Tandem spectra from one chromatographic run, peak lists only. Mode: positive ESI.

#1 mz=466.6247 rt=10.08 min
strong (>30%): 123.122 239.153 242.284 263.156 265.967 333.941 350.895 369.282 379.880 383.156 385.196 394.214 402.215 421.014 421.843 429.297 463.299 463.780 464.281 464.780
medium (5-30%): 270.322

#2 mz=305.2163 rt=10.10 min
strong (>30%): 113.056 158.963 167.082 238.901 263.134 267.141 288.263 291.254 297.062 303.101 303.140

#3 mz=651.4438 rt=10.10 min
strong (>30%): 559.265 649.444
medium (5-30%): 104.970 158.966 159.961 211.094 226.962 243.940 271.163 342.187 379.926 408.243 447.906 460.462 473.231 475.237 476.217 477.226 478.204 483.230 487.214 500.212 503.253 504.255 517.221 550.316 552.292 560.263 561.288 576.273 578.302 579.162 579.294 580.312 587.267 633.307

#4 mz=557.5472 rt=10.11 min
strong (>30%): 95.084 184.889 190.087 305.155 323.225 333.167 380.298 414.924 424.885 430.914 457.274 487.337 488.365 551.342 554.365 555.330 555.401 555.514 557.546

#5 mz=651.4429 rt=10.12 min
strong (>30%): 559.271 560.272 587.263 633.307
medium (5-30%): 407.224 423.283 459.214 460.220 473.235 475.212 476.215 477.229 487.206 497.227 499.221 500.222 503.238 504.244 513.223 515.243 517.222 531.237 533.251 549.288 550.285 551.287 561.276 562.285 578.285 579.293 580.304 581.300 588.268 605.272 634.308 649.454

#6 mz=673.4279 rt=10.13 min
strong (>30%): 158.967 205.079 216.916 294.940 305.145 311.251 337.891 361.440 399.272 401.925 404.909 424.176 453.873 467.552 482.199 491.339 506.095 522.197 536.794 540.798 575.281 582.145 583.254 583.288 584.221 599.268 600.269 606.440 626.294 627.243 628.262 655.275 655.328 656.281 669.413 671.390

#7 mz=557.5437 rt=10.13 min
strong (>30%): 158.968 203.106 221.118 239.153 245.145 281.055 331.165 353.281 355.281 371.218 388.926 390.191 399.319 422.767 424.922 436.035 489.337 490.318 497.888 516.307 554.605 555.270 555.309 555.424

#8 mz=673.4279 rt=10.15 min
strong (>30%): 226.949 599.261 600.264 609.249 628.253 655.285
medium (5-30%): 129.993 158.957 198.961 200.959 265.956 311.265 325.031 337.846 387.288 444.229 466.670 468.804 469.960 510.230 521.183 537.896 540.230 540.802 556.269 557.499 573.230 583.248 585.264 601.267 603.553 610.234 627.257 629.268 657.364 671.411

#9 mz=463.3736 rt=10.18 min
strong (>30%): 158.969 167.118 226.943 228.129 242.284 256.871 256.957 282.307 311.282 329.241 373.157 381.347 384.356 389.715 393.204 396.382 397.194 415.183 415.248 425.250 427.356 444.795 452.231 461.270 461.329 463.378

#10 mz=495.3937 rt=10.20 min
strong (>30%): 143.104 158.961 226.953 288.918 321.803 362.925 414.274 455.309 492.554
medium (5-30%): 108.079 144.107 171.074 209.191 229.134 242.287 251.157 270.316 288.084 289.911 294.950 301.164 361.795 362.200 415.277 419.260 429.207 433.455 453.772 475.327 489.796 493.228 493.318 493.371 493.445 493.544 495.398

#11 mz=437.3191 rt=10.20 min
strong (>30%): 149.025 150.038 167.037 227.174 262.160 270.322 301.143 303.832 332.107 344.983 371.160 393.330 417.258 435.288
medium (5-30%): 252.878 393.302 434.284 435.213 435.338 437.320

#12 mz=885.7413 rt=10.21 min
strong (>30%): 413.265 494.563 495.298 496.301
medium (5-30%): 226.947 301.140 362.928 414.267 495.568 496.571 497.299 536.318
weak (<5%): 106.971 132.982 158.961 200.942 227.952 268.966 315.227 410.480 415.299 419.260 441.299 444.435 474.084 494.980 495.398 495.462 498.305 498.899 499.296 520.875 616.631 634.868 815.527 880.611

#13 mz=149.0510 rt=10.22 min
strong (>30%): 105.953 120.078 123.963 133.959 134.096 135.104
medium (5-30%): 85.999 94.084 121.029 124.968 136.108

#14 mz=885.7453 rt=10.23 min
strong (>30%): 494.565 495.301 495.567
medium (5-30%): 129.984 226.951 266.959 268.953 301.144 310.914 333.959 370.185 413.259 414.267 429.234 447.894 455.277 467.539 482.260 494.033 496.299 496.566 498.307 498.406 498.890 541.821 559.319 613.355 634.885 649.511 656.625 672.732 815.504 816.527 855.816 882.406 883.495

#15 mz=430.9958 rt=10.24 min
strong (>30%): 226.951
medium (5-30%): 109.101 118.070 127.108 135.004 158.958 177.126 217.174 227.958 237.096 269.227 275.241 283.774 293.216 294.940 295.090 304.131 362.929 371.146 393.364 394.356 394.383 397.226 411.360 428.278 429.175 429.240 429.313 429.375
weak (<5%): 415.246

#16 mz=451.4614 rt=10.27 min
strong (>30%): 141.069 157.103 159.122 206.043 215.089 216.920 226.949 239.083 243.125 265.960 268.843 272.207 274.886 279.201 283.188 284.164 287.174 301.172 314.094 316.911 334.822 343.253 388.280 413.267 413.337 414.277 414.346 419.269 419.746 448.224 448.291 448.442 449.202

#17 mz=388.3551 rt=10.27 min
strong (>30%): 149.019 160.916 259.096 299.055 299.093 309.044 317.124 319.086 371.222 386.251

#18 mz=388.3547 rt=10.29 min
strong (>30%): 149.022 184.891 187.900 301.124 331.174 365.702
medium (5-30%): 129.987 250.884 311.242 351.057 371.233 386.166 386.291

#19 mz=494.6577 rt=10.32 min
strong (>30%): 136.843 226.953 242.299 311.183 327.193 492.546
medium (5-30%): 144.108 239.146 243.278 243.951 251.278 260.894 261.228 270.309 349.271 357.142 362.927 395.233 408.069 419.238 427.291 440.182 450.917 451.340 451.382 455.131 455.271 455.301 455.340 486.458 491.315 492.229 492.400

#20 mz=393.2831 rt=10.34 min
strong (>30%): 135.003 149.025 158.967 197.056 226.954 236.020 323.177 328.237 330.205 391.143

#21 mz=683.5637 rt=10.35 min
strong (>30%): 133.978 158.969 210.120 217.102 226.950 287.151 294.931 320.867 321.855 336.822 350.834 355.279 360.021 374.892 381.101 385.370 392.264 397.185 430.917 445.252 452.304 482.905 498.895 500.897 551.959 556.808 611.438 613.336 618.415 631.832 645.126 680.287 680.505 681.441 681.535 683.558

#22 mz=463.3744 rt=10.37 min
strong (>30%): 155.139 158.959 174.034 190.160 219.080 219.802 226.954 242.286 259.946 270.307 271.158 285.249 287.165 327.232 362.927 389.180 393.198 420.796 423.310 445.378 460.299 460.342 461.096 461.294 461.388

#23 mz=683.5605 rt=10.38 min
strong (>30%): 129.987 214.116 224.059 226.950 226.978 231.082 236.985 252.874 265.971 267.095 295.188 311.246 337.199 343.273 359.040 359.154 362.919 371.000 379.917 383.338 414.194 461.030 477.212 489.315 503.319 510.136 545.467 611.400 613.338 637.457 663.782 665.413 676.971 680.662 681.324 681.488

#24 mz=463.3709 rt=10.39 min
strong (>30%): 120.990 158.966 226.948 242.286 243.942 244.126 256.870 270.314 282.313 311.141 317.069 322.231 326.006 326.866 332.977 363.932 373.218 394.202 417.229 419.312 461.158 461.295 461.340

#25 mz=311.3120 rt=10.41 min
strong (>30%): 107.966 125.985 135.006 143.035 151.016 158.960 175.951 204.192 219.074 226.978 242.010 267.811 279.096 292.300 309.124 309.163 309.238

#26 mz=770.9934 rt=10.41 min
strong (>30%): 226.950 362.930 430.919 498.904 566.886 634.882
medium (5-30%): 122.109 174.153 227.958 231.098 294.932 329.082 343.259 345.037 355.288 362.882 434.914 456.844 457.316 480.203 499.912 499.981 531.340 557.673 611.435 635.912 636.875 656.732 663.485 668.466 674.881 703.870 708.184 715.574 729.340 767.487

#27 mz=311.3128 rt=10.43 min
strong (>30%): 106.950 145.046 156.088 157.126 160.900 174.936 184.893 196.208 240.900 242.100 242.924 259.860 269.092 269.170 309.130 309.196 309.246

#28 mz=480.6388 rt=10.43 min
strong (>30%): 127.035 189.919 210.117 216.918 233.220 246.098 256.294 259.123 279.150 306.888 353.071 386.825 395.174 396.885 409.252 411.716 416.660 426.399 437.024 441.280 464.399 474.313 475.775 478.191 478.521 478.709

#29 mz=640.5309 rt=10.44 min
strong (>30%): 133.103 155.097 158.964 179.087 184.888 202.079 226.953 230.107 232.976 237.902 275.158 283.260 300.966 301.091 301.733 310.997 332.854 352.903 353.280 363.913 387.174 401.935 413.219 427.291 436.791 471.108 487.363 504.963 524.313 526.115 526.352 540.372 637.394 637.530 638.606 638.860

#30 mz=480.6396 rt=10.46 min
strong (>30%): 91.041 129.985 209.080 226.954 228.257 232.130 283.183 296.156 393.220 413.260 439.285 441.298 464.814 478.155 478.216 478.288 478.800

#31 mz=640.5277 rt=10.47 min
strong (>30%): 127.055 130.992 157.081 210.969 226.951 230.992 236.103 251.240 263.119 270.978 311.927 321.281 324.259 326.243 356.902 367.051 447.905 501.387 508.855 534.872 535.249 553.311 572.863 576.880 617.866 618.410 637.346 637.449 638.326 638.357 638.497

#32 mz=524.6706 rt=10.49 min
strong (>30%): 113.093 153.018 191.061 226.945 246.957 252.884 253.070 256.255 257.093 274.828 275.102 282.324 294.935 304.820 306.901 320.868 323.994 327.279 336.914 355.216 377.092 388.857 389.845 415.369 420.891 423.827 442.850 456.825 456.865 457.853 481.379 483.363 485.384 522.600 522.824 522.965

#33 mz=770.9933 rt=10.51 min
strong (>30%): 226.950 634.879
medium (5-30%): 158.961 226.912 227.951 266.228 278.903 284.987 298.094 300.969 311.246 313.268 337.129 362.922 416.383 429.288 430.781 430.905 432.909 467.542 498.894 503.974 609.899 635.872 636.879 650.342 664.838 701.390 703.346 704.766 707.902 724.747 742.006 767.451 767.517 769.482

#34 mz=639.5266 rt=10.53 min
strong (>30%): 111.048 129.986 158.965 185.125 209.083 226.951 237.137 243.113 255.201 265.957 279.069 283.963 285.128 295.187 295.940 296.998 325.061 353.081 369.257 381.357 430.908 467.455 530.288 556.310 557.249 569.317 570.301 574.416 594.477 595.247 603.444 620.470 635.468 636.386 636.472 637.423

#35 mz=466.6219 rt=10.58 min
strong (>30%): 195.130 197.976 214.148 226.943 242.283 265.959 270.320 270.860 316.186 329.240 374.217 374.718 385.244 393.340 413.824 426.336 427.220 427.281 429.295 448.385 463.197 463.278 463.774 464.205 464.289

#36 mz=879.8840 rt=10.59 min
strong (>30%): 451.354 452.356
medium (5-30%): 139.037 200.951 226.952 265.969 279.801 357.142 416.106 429.364 430.915 451.280 451.418 453.366 466.535 467.335 469.359 470.366 474.932 540.972 553.830 585.229 670.508 741.892 770.838 816.535
weak (<5%): 270.971 362.911 429.163 447.886 494.822 544.880 578.821 579.893 771.528 844.565

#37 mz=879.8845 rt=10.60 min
strong (>30%): 451.355 452.356
medium (5-30%): 226.950 265.957 430.921 453.365 469.366
weak (<5%): 129.994 200.952 247.053 266.987 272.986 322.959 336.913 356.815 404.919 425.359 449.317 454.371 455.271 455.312 464.063 469.922 470.353 485.300 492.377 541.958 634.895 649.484 702.867 702.960 703.361 741.862 742.883 745.788 793.571

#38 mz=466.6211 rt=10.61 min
strong (>30%): 128.950 129.985 201.070 215.256 226.957 242.285 258.978 261.128 265.963 275.160 287.006 289.181 359.153 374.953 375.296 377.864 426.336 427.280 428.289 451.517 463.290 463.774 464.305 464.781
medium (5-30%): 283.173

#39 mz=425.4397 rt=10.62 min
strong (>30%): 95.083 119.107 133.097 135.116 144.075 147.115 157.103 159.113 161.091 199.143 201.158 205.161 211.909 215.150 215.178 221.229 252.880 253.193 260.038 263.071 267.847 288.154 349.933 357.145 381.319 385.191 421.209 423.192 423.225 423.286 423.773

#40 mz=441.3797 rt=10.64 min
strong (>30%): 158.969 306.893 400.997 438.240 439.230
medium (5-30%): 141.159 191.176 218.194 226.949 245.103 255.936 266.961 271.145 304.983 307.183 307.937 325.144 350.182 354.339 356.207 358.324 370.969 371.229 379.921 382.329 410.230 437.237 437.498 438.344 438.776 439.152 439.285 439.344 439.499

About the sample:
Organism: Cyanobacteria
MS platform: maXis
Preparation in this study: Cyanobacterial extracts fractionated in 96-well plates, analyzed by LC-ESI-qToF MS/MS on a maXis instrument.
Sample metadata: method: LC-ESI-qToF MS/MS, maXis
Data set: Cyanobacteria
